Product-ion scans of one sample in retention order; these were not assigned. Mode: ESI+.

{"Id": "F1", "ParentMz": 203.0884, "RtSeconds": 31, "ions": [[203.0874,100],[196.9901,3],[186.0814,7],[184.9654,4],[178.9878,7],[176.9137,4],[172.0714,5],[171.0599,28],[160.9561,7],[132.9727,6],[116.9750,6]]}

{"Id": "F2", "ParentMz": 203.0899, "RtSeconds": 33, "ions": [[203.0890,100],[184.9707,6],[180.9877,4],[179.0228,5],[174.1784,5],[172.0690,4],[171.0625,58],[149.1266,3],[128.9480,4]]}

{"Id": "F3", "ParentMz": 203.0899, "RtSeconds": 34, "ions": [[203.0872,100],[199.9550,10],[179.0249,7],[178.9714,5],[172.0653,5],[171.0641,35],[170.0696,6],[163.9388,6],[159.9686,4],[159.0273,6],[147.1204,8],[132.9540,4],[131.9752,4],[116.9788,8]]}

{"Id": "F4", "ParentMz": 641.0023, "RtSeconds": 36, "ions": [[641.0118,100],[636.2324,23],[632.9632,41],[602.0139,39],[592.1870,18],[569.4460,21],[566.8755,17],[499.9890,17],[458.9520,15],[421.1983,25],[331.9545,30],[312.9341,17],[290.9257,21]]}

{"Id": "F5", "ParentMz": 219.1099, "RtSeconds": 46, "ions": [[219.1082,58],[217.1060,100],[208.9535,13],[192.9647,12],[189.9502,15],[187.9704,19],[182.9746,18],[174.1103,22],[173.1103,13],[162.0063,15],[142.0855,24],[114.9844,15],[113.9621,17],[95.0467,15]]}

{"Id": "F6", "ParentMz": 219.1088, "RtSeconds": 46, "ions": [[219.1070,74],[217.1049,100],[216.0861,10],[196.9404,8],[194.9447,18],[190.9615,10],[190.0045,9],[184.0883,9],[171.9291,8],[160.0249,11],[159.9233,11],[147.1206,9],[123.1146,8],[94.8857,9]]}

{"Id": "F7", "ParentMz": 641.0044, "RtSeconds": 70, "ions": [[640.9961,100],[623.8351,33],[611.9315,45],[590.3515,37],[588.3823,58],[562.0095,40],[558.0316,45],[538.9907,45],[508.7628,38],[415.0623,47],[349.0227,35],[313.2017,33],[291.0611,35],[227.1036,35]]}

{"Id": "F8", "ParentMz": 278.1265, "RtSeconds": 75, "ions": [[278.1264,17],[261.1181,21],[260.1261,35],[259.1118,100],[255.9992,23],[251.0811,17],[242.0307,24],[237.9433,19],[233.1381,15],[215.8985,17],[167.9160,20],[150.1285,35],[130.9895,19]]}

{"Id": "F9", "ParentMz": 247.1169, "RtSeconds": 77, "ions": [[247.1168,100],[216.0880,5],[215.0918,25],[210.9152,5],[207.9062,5],[204.9178,8],[157.9942,5],[133.9878,7]]}

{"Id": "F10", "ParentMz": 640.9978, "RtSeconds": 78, "ions": [[641.0045,100],[603.0249,17],[602.0211,43],[582.0641,23],[574.7983,17],[541.0206,22],[517.9452,16],[352.1962,21],[351.9568,24],[329.9695,27],[290.9985,16],[263.8016,19],[228.9712,18],[162.0916,16]]}

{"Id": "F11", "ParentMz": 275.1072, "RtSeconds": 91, "ions": [[275.1100,100],[273.1338,4],[259.0961,4],[257.9038,5],[250.9609,5],[245.9328,4],[243.1032,6],[239.9012,5],[239.1350,6],[231.0908,6],[230.8705,5],[229.9565,4],[132.9861,7],[85.0830,4]]}

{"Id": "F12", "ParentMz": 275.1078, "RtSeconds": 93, "ions": [[275.1095,100],[260.9359,4],[259.1220,15],[257.1915,4],[250.9372,6],[231.0764,7],[210.9532,3],[187.0967,5],[185.1238,4],[161.0103,4]]}

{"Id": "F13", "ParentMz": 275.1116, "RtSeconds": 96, "ions": [[275.1107,100],[259.1123,15],[257.9689,3],[253.8927,3],[231.0831,9],[230.8783,3],[229.8354,3],[225.8803,3],[220.8990,3],[217.1023,3],[217.0528,2],[205.8991,3],[202.0743,4],[121.1028,3]]}

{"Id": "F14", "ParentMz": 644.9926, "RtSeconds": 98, "ions": [[641.5142,100],[582.1393,48],[563.0038,31],[545.3739,48],[508.8007,26],[459.8329,25],[403.8553,31],[403.1286,32],[239.0877,29]]}

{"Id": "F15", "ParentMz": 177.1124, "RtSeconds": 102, "ions": [[177.1108,55],[169.9899,55],[166.9918,73],[158.9604,43],[155.9730,59],[149.0095,75],[148.0517,59],[135.9449,100],[119.0468,39]]}

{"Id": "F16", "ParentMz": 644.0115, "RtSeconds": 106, "ions": [[644.0087,100],[641.5069,12],[641.0029,9],[602.0341,9],[563.0108,5],[540.0054,6],[525.1104,5],[500.8052,2],[464.9899,2],[457.7158,4],[440.9804,3],[401.4638,3],[327.3677,2],[274.9298,3]]}

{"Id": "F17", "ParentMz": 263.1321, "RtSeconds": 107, "ions": [[263.1350,22],[261.1296,100]]}

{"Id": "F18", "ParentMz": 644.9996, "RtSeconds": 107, "ions": [[645.0012,100],[642.0021,84],[622.0385,61],[567.2671,61],[549.2847,61],[543.7784,55],[526.8881,80],[358.0100,57],[355.0078,52],[354.9398,55],[345.8760,64],[338.2094,52],[293.0787,66],[189.0423,59]]}

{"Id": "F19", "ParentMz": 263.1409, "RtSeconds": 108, "ions": [[261.1299,100]]}

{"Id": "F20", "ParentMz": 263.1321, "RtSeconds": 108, "ions": [[263.1349,32],[261.1313,100]]}

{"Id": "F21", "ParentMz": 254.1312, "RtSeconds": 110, "ions": [[250.9473,9],[239.1490,100],[237.9418,8],[231.9274,9],[207.1213,12],[197.8062,7],[195.1208,10],[180.9993,7],[151.0980,7],[133.0849,64],[131.0668,7],[121.0841,7],[103.0375,36],[89.0589,54]]}

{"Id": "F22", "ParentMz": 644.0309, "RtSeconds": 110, "ions": [[641.5106,30],[641.0107,100],[602.0187,59],[600.7688,30],[591.3213,26],[523.0014,17],[507.8477,19],[428.9916,17],[353.9679,21],[339.1752,22],[331.9343,19],[288.9886,24],[287.0616,23],[236.9369,23]]}

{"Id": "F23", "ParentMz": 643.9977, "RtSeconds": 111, "ions": [[641.0029,100],[610.4515,35],[603.0151,27],[602.0281,77],[594.0961,30],[582.0121,26],[556.6127,35],[538.0125,27],[527.8391,30],[506.1338,31],[449.0011,26],[385.9248,30],[253.2710,33],[212.9122,28]]}

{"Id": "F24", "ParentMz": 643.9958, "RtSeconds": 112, "ions": [[641.5350,23],[641.0029,100],[640.9240,26],[617.9402,24],[602.0154,36],[553.9547,30],[543.0189,26],[523.1393,25],[496.0016,26],[395.9477,23],[336.9883,34],[332.9433,21],[288.9042,24],[127.0523,26]]}

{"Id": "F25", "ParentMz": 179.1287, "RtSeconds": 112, "ions": [[157.9906,16],[157.9727,14],[154.9444,18],[120.0478,11],[119.0479,100],[97.9956,24]]}

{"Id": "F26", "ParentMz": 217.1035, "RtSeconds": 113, "ions": [[217.1034,100],[194.9438,5],[192.9917,10],[189.9650,6],[175.9771,5],[143.0134,11]]}

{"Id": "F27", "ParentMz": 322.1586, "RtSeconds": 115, "ions": [[305.1458,6],[304.1444,18],[303.1402,100],[303.0865,5],[277.0944,5],[268.9126,3],[235.8694,5],[231.0553,5],[207.0539,4],[202.0165,4],[173.0403,5],[171.0816,8],[151.0758,4]]}

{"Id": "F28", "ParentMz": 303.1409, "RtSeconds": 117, "ions": [[303.1385,100],[299.0576,7],[285.9110,10],[284.1740,8],[281.9043,7],[276.9060,7],[273.1009,11],[273.0442,8],[263.9018,6],[263.0076,7],[261.8885,5],[251.8863,8],[156.1459,6],[132.9605,8]]}

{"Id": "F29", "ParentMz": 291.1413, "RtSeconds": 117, "ions": [[291.1388,100],[269.9056,5],[266.9216,6],[259.1171,40],[250.9767,6],[238.9872,8],[229.9358,6],[229.0658,6],[220.9631,12],[202.0248,7],[188.9244,6],[182.9543,5],[148.0534,5],[89.0617,6]]}

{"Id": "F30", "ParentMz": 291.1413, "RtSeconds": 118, "ions": [[291.1399,100],[288.2007,3],[279.0417,5],[270.8005,3],[260.1033,4],[260.0390,3],[259.1146,51],[241.0242,3],[230.8883,3],[222.0210,3],[219.1705,3],[186.9367,3],[164.9795,3],[137.9652,4]]}

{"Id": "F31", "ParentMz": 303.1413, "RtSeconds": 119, "ions": [[303.1402,100],[257.1711,4],[242.9521,13],[237.0141,6],[218.8912,8],[146.9920,7],[130.0534,6],[84.9617,6]]}

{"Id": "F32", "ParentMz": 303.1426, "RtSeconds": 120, "ions": [[303.1402,100],[283.2069,4],[274.8900,5],[273.0851,5],[249.1011,4],[195.0000,4],[184.9346,4],[173.0468,5],[131.0008,4],[94.0657,10],[87.0441,6],[81.0672,6]]}

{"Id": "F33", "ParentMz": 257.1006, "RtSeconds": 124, "ions": [[257.0993,100],[239.1418,8],[232.9495,5],[232.9273,3],[231.0529,5],[230.2445,6],[207.0543,5],[205.0395,5],[200.0556,5],[192.9150,4],[135.1171,4],[126.0640,4],[89.0601,3],[84.9603,5]]}

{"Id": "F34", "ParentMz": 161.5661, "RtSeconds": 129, "ions": [[148.0559,36],[145.0174,18],[139.9823,24],[139.8249,11],[139.0524,100],[128.9815,31],[126.0435,46],[117.0700,28],[116.9689,18],[114.9469,14],[113.9649,20],[113.0347,22]]}

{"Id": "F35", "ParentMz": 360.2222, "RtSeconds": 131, "ions": [[360.2230,12],[325.1828,12],[307.1762,100],[263.1138,6],[243.0028,7],[221.1338,13],[220.1300,6],[219.1245,39],[201.1098,6],[175.0936,23],[133.0841,12],[131.0689,25],[117.0919,6],[87.0431,48]]}

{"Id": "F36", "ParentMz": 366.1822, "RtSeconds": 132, "ions": [[366.1797,38],[364.0486,4],[348.1689,20],[347.1672,100]]}

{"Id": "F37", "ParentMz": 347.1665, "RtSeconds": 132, "ions": [[347.1688,100],[324.1679,6],[317.1273,15],[307.2133,6],[301.1331,6],[286.1369,6],[275.1197,5],[251.0852,7],[228.2593,6],[219.0697,5],[210.9266,6],[203.0882,8],[195.1413,6],[154.9437,7]]}

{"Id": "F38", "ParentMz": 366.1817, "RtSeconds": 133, "ions": [[366.1817,44],[348.1723,18],[347.1666,100],[347.1068,3],[321.1363,3],[107.0521,3]]}

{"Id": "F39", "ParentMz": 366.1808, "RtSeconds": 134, "ions": [[366.1815,52],[364.1728,4],[348.1733,10],[348.1327,4],[348.0971,5],[347.1675,100],[347.1290,4],[321.1237,4],[309.0310,5],[307.0426,3],[302.9080,3],[265.0558,5],[254.9252,4],[238.0084,5]]}

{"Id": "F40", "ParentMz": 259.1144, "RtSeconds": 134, "ions": [[259.1143,100],[250.9867,4],[247.8858,3],[226.9677,5],[225.0471,4],[217.0743,4],[216.9373,3],[205.0577,4],[137.0528,4],[99.0446,3]]}

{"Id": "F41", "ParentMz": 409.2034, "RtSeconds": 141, "ions": [[409.2047,100],[407.1778,2],[393.2004,2],[392.1963,2],[391.1958,32],[391.1197,1],[366.1524,2],[365.1448,6],[364.2390,1],[347.0602,1],[327.2035,1],[322.9926,2],[249.0654,2],[248.9802,1]]}

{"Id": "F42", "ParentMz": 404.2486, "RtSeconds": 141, "ions": [[404.2510,38],[369.2191,15],[352.2081,11],[351.2007,100],[349.1957,15],[263.1492,21],[221.1376,10],[177.1137,11],[175.0971,36],[133.0830,15],[132.0747,10],[131.0712,15],[113.0595,14],[87.0428,81]]}

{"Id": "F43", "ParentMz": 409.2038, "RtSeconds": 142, "ions": [[409.2047,100],[407.1962,1],[394.2016,2],[393.1856,1],[392.1961,4],[391.1921,24],[391.1273,1],[364.1850,1],[353.7258,1],[339.2220,1],[319.0347,1],[207.0595,1],[170.0421,1],[141.0300,1]]}

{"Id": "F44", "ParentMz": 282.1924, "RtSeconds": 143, "ions": [[282.1934,100],[265.1649,7],[250.9579,8],[221.0421,6],[206.0062,14],[203.1242,7],[195.0790,8],[180.9201,6],[177.1126,21],[155.0691,8],[133.0844,20],[107.0669,6],[89.0577,15],[83.0490,6]]}

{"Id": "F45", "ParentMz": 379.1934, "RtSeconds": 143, "ions": [[379.1935,100],[377.1452,22],[366.9925,4],[357.7351,4],[355.1933,5],[348.9979,4],[347.1658,16],[319.1318,4],[317.1732,4],[259.0798,4],[224.0698,4],[197.0306,4],[177.1270,4],[135.0414,3]]}

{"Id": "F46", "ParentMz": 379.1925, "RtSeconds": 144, "ions": [[379.1932,100],[377.1340,12],[364.1881,5],[355.9461,7],[351.8456,5],[351.0202,7],[348.1715,25],[347.1686,45],[337.1741,6],[319.2140,7],[303.9613,7],[227.2039,8],[115.9523,4]]}

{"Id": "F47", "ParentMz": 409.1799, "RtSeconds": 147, "ions": [[409.1842,53],[407.1882,100]]}

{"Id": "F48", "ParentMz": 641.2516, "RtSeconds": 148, "ions": [[372.2290,13],[371.2272,100],[327.1984,4],[271.0311,12],[177.1117,12],[156.0118,12],[133.0850,24],[89.0591,20]]}

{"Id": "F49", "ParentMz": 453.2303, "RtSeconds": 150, "ions": [[453.2306,100],[451.2265,8],[436.2248,4],[435.2202,23],[424.8867,2],[409.1652,2],[374.9532,2],[359.2490,3],[339.0329,2],[332.9992,2],[317.1640,2],[199.2058,2],[173.9944,2],[89.0573,2]]}

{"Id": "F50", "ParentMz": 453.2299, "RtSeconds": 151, "ions": [[453.2304,100],[451.2242,6],[437.2293,4],[436.2198,17],[435.2270,31],[404.9314,3],[384.8448,3],[336.1395,3],[292.9807,4],[275.0658,3],[271.1504,4],[259.0966,4],[129.1075,3],[120.0782,4]]}

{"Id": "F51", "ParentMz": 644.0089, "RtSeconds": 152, "ions": [[644.0114,100],[641.5211,7],[641.2484,16],[640.9964,21],[625.2914,6],[602.0209,11],[507.1352,11],[461.1113,7],[428.9756,7],[333.0531,8],[328.9488,7],[314.8659,9],[301.9481,8],[257.0016,6]]}

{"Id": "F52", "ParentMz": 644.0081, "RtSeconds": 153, "ions": [[644.0139,100],[641.2365,21],[641.0162,16],[631.2534,9],[620.0145,9],[573.9780,7],[540.0136,9],[530.4288,10],[529.1746,8],[520.8043,8],[484.1822,9],[467.2742,9],[354.8622,8],[281.9901,8]]}

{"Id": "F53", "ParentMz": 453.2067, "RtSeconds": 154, "ions": [[453.2106,68],[451.2151,100]]}

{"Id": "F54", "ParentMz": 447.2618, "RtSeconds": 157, "ions": [[447.2558,11],[430.2379,20],[429.2315,100],[411.2245,6],[393.2060,7],[383.2341,6],[177.1134,12],[175.0963,8],[163.0953,7],[147.0645,5],[133.0850,35],[131.0702,9],[103.0377,33],[89.0588,15]]}

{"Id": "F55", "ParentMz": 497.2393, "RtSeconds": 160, "ions": [[497.2346,71],[495.2403,100]]}

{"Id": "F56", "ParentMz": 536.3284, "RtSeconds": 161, "ions": [[536.3246,100],[533.3155,11],[497.2415,17],[484.2719,14],[483.2817,46],[395.2296,17],[328.9230,10],[289.1810,9],[287.9287,9],[237.0086,13],[177.1086,10],[175.0866,12],[89.0596,9],[87.0428,15]]}

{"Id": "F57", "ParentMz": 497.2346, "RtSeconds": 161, "ions": [[497.2366,63],[495.2411,100]]}

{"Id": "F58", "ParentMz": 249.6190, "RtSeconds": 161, "ions": [[240.1079,13],[233.0709,33],[231.0474,19],[227.1058,100],[207.0524,48],[205.0935,59],[193.0364,15],[189.0434,48],[183.0764,25],[163.0260,36],[161.0624,60],[145.0163,25],[139.0498,21],[126.0443,16]]}

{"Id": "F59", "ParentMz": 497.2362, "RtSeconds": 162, "ions": [[497.2375,30],[495.2405,100],[437.2381,7]]}

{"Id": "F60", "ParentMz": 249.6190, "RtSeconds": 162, "ions": [[233.0696,27],[229.0950,11],[227.1043,100],[225.0582,12],[207.0524,18],[205.0902,22],[196.0939,13],[189.0418,16],[183.0806,12],[165.9683,13],[161.0642,23],[145.0175,11],[139.0536,23],[89.0624,11]]}

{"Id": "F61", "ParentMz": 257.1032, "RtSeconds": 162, "ions": [[257.1052,100],[249.0361,14],[233.0409,13],[227.1010,14],[225.0843,15],[205.0884,14],[204.0712,33],[196.1149,12],[182.0625,14],[161.0644,12],[160.0450,35],[147.0382,43],[146.0410,26],[118.9770,13]]}

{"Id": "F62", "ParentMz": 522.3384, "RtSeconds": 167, "ions": [[522.3389,5],[520.3326,85],[505.3099,5],[504.3089,22],[503.3061,100],[459.2797,3],[265.1633,4],[221.1374,7],[177.1116,22],[133.0852,44],[89.0590,37]]}

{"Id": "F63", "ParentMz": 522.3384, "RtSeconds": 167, "ions": [[522.3410,5],[520.3325,88],[505.3116,5],[504.3090,23],[503.3061,100],[265.1630,5],[221.1368,7],[177.1120,20],[133.0852,47],[89.0591,48]]}

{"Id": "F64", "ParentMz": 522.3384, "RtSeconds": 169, "ions": [[522.3351,5],[520.3331,92],[505.3103,5],[504.3101,18],[503.3064,100],[265.1641,4],[221.1376,8],[177.1110,20],[133.0855,45],[89.0589,35]]}

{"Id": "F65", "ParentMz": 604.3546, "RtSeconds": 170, "ions": [[604.3578,80],[589.3409,22],[588.3267,17],[587.3232,100],[543.3005,12],[498.0655,13],[427.8029,12],[368.9529,11],[173.0835,18],[155.0744,14],[133.0855,36],[107.0680,12],[89.0607,55],[87.0445,24]]}

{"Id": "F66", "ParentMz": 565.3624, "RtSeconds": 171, "ions": [[565.3635,41],[549.3333,4],[548.3365,23],[547.3319,100],[265.1622,5],[221.1381,7],[177.1117,18],[134.0901,4],[133.0852,57],[89.0593,51],[87.0434,4]]}

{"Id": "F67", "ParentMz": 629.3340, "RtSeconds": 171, "ions": [[629.3375,100],[627.3196,10],[626.3214,6],[613.3253,4],[612.3336,10],[611.3267,28],[585.2740,19],[569.3238,9],[504.8069,5],[409.3023,4],[378.9098,4],[306.0564,4],[233.0653,7],[147.0622,4]]}

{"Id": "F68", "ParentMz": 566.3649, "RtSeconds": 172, "ions": [[566.3648,6],[564.3588,100],[549.3365,4],[548.3364,17],[547.3321,65],[221.1378,4],[177.1116,16],[133.0851,32],[89.0594,27],[87.0434,3]]}

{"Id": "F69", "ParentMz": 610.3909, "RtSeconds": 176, "ions": [[610.3900,7],[608.3856,100],[592.3623,12],[591.3582,46],[177.1117,9],[133.0855,21],[89.0590,20]]}

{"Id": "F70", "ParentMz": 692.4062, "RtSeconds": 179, "ions": [[692.3967,100],[676.3907,15],[675.3798,26],[595.7872,9],[483.0990,10],[473.0194,9],[453.4113,12],[223.1563,11],[187.0965,10],[177.1120,21],[155.0650,9],[139.0797,12],[133.0858,40],[131.0677,9]]}

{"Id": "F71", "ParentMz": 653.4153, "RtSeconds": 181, "ions": [[653.4147,99],[637.3920,6],[636.3877,29],[635.3854,100],[309.1896,4],[265.1632,4],[221.1382,6],[177.1117,25],[134.0895,4],[133.0856,60],[89.0592,46],[87.0433,4]]}

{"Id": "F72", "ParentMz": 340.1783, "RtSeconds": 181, "ions": [[340.1787,100],[338.6767,1],[338.1765,2],[337.6862,1],[307.1760,1],[244.0502,1],[189.1006,1],[177.1104,1],[166.0946,1],[133.0820,1],[125.0809,1],[118.0811,1],[90.0603,1],[89.0604,2]]}

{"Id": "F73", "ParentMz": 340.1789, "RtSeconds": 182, "ions": [[340.1799,100],[338.1695,1],[331.1536,1],[329.6805,1],[280.8214,1],[265.1548,1],[211.1181,1],[178.1157,1],[177.1153,1],[144.0761,3],[134.0941,1],[133.0870,3],[120.0450,1],[87.0478,1]]}

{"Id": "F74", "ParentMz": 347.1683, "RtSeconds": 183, "ions": [[347.1690,100],[287.8752,6],[268.9973,6],[260.9174,5],[228.0121,5],[225.0878,5],[224.0823,5],[205.0093,8],[180.0974,5],[177.1124,11],[147.0374,6],[138.0331,5],[124.0772,5],[89.0608,7]]}

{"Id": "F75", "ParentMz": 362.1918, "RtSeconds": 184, "ions": [[362.1929,100],[360.1904,2],[359.6871,2],[351.7042,3],[265.1644,3],[254.1380,2],[210.1166,2],[188.1018,3],[177.1106,2],[166.0906,4],[144.0740,2],[133.0850,6],[89.0597,8],[87.0457,2]]}

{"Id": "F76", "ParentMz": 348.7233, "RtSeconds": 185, "ions": [[347.1782,9],[283.1743,10],[221.1414,20],[210.1198,10],[188.1000,10],[177.1122,46],[166.0884,21],[155.0994,21],[146.0946,9],[144.0764,21],[133.0850,97],[124.0799,13],[102.0665,14],[89.0586,100]]}

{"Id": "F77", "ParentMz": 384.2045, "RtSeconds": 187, "ions": [[384.2047,100],[382.2019,2],[381.6935,2],[373.7219,2],[373.2110,3],[210.1148,4],[188.1028,10],[177.1117,4],[167.0944,1],[166.0876,7],[144.0747,4],[133.0851,7],[89.0582,8],[87.0440,3]]}

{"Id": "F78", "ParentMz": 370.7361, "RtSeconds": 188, "ions": [[369.1832,18],[362.2245,11],[265.1672,10],[221.1374,38],[199.1252,14],[177.1120,64],[166.0898,28],[155.0979,32],[144.0746,9],[133.0858,100],[124.0800,15],[102.0667,13],[89.0590,87],[80.0546,14]]}

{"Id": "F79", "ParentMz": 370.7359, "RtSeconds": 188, "ions": [[362.2265,15],[221.1421,22],[199.1274,15],[188.1027,9],[177.1120,67],[166.0893,17],[155.0998,28],[144.0777,11],[133.0852,100],[124.0826,11],[102.0681,15],[89.0589,100],[87.0427,8],[80.0554,12]]}

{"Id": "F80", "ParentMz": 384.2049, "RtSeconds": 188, "ions": [[384.2055,100],[381.6972,3],[373.7156,2],[373.2210,1],[254.1386,2],[232.1270,2],[210.1166,2],[188.1025,6],[177.1132,4],[166.0877,5],[144.0763,9],[134.0863,2],[133.0879,5],[89.0589,7]]}

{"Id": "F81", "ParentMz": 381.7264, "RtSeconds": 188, "ions": [[373.7166,26],[373.2166,49],[362.2281,9],[254.1427,9],[232.1316,33],[221.1439,21],[210.1176,29],[189.0452,12],[188.1030,32],[177.1112,50],[166.0880,27],[144.0778,42],[133.0851,54],[89.0593,100]]}

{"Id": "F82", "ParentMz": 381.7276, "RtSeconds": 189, "ions": [[373.7134,21],[373.2099,37],[351.2003,15],[254.1433,20],[210.1153,21],[199.1273,17],[188.1010,51],[177.1107,54],[173.0812,21],[166.0884,57],[151.0646,16],[144.0766,35],[133.0855,100],[89.0595,99]]}

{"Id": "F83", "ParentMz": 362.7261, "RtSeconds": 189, "ions": [[353.1674,4],[243.1583,5],[222.1492,4],[199.1291,10],[177.1125,62],[168.1045,5],[155.0988,29],[146.0938,10],[133.0846,100],[124.0793,12],[111.0718,5],[102.0639,11],[89.0594,84],[80.0546,22]]}

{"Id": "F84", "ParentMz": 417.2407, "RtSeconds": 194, "ions": [[283.1740,9],[265.1603,7],[221.1369,20],[210.1183,16],[199.1252,6],[188.1033,25],[177.1122,57],[175.0982,9],[166.0890,33],[155.0973,11],[144.0764,28],[133.0852,77],[89.0592,100],[87.0422,9]]}

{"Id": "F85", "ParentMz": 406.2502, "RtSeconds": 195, "ions": [[243.1536,10],[221.1357,20],[199.1253,23],[178.1150,7],[177.1104,57],[168.1031,9],[155.0994,24],[146.0925,7],[133.0854,81],[124.0792,16],[102.0665,21],[89.0590,100],[87.0426,14],[80.0557,11]]}

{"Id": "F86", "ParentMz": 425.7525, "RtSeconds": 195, "ions": [[417.2405,74],[305.1626,14],[265.1685,14],[232.1329,35],[221.1354,31],[210.1158,32],[189.0437,23],[188.1032,59],[177.1100,15],[173.0786,31],[166.0877,27],[144.0784,32],[133.0844,100],[89.0604,92]]}

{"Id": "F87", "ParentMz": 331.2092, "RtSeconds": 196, "ions": [[331.2079,100],[329.1896,11],[289.1458,3],[247.8112,2],[231.0807,2],[218.0642,2],[201.1124,2],[197.0802,2],[191.0637,4],[177.1129,3],[155.1245,2],[151.0463,2],[143.0929,2],[102.0552,2]]}

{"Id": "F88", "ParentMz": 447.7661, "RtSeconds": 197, "ions": [[439.2492,58],[428.2610,16],[353.2159,12],[254.1395,22],[221.1348,28],[210.1200,21],[188.1048,45],[178.1149,13],[177.1120,25],[174.0745,12],[166.0881,54],[144.0767,44],[133.0857,84],[89.0598,100]]}

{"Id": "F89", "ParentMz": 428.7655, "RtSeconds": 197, "ions": [[243.1537,7],[221.1383,27],[199.1258,21],[177.1120,57],[164.1031,8],[155.1001,40],[153.0855,7],[146.0937,17],[133.0859,100],[124.0831,15],[102.0663,15],[89.0584,89],[87.0441,10],[80.0548,11]]}

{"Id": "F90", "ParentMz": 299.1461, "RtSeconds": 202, "ions": [[299.1470,100],[265.0488,7],[262.9762,9],[257.9333,11],[252.0227,9],[229.0787,10],[225.1023,7],[202.1122,9],[178.0101,9],[171.1283,10],[161.0163,7],[137.9916,13],[117.0368,10],[77.0049,7]]}

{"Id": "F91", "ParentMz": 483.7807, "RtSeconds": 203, "ions": [[254.1505,9],[232.1331,11],[221.1386,20],[210.1143,16],[199.1265,12],[188.1030,29],[178.1193,11],[177.1112,42],[166.0893,34],[144.0762,20],[133.0861,77],[124.0809,15],[90.0627,11],[89.0584,100]]}

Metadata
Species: Homo sapiens
Mass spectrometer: maXis
Study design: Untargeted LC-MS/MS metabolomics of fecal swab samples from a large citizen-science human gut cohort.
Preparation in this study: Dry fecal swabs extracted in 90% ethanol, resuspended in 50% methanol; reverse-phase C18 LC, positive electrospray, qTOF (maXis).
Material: feces
Clinical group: unhealthy (not otherwise specified)
Extract: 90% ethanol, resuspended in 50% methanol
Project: AmericanGut3K dataset
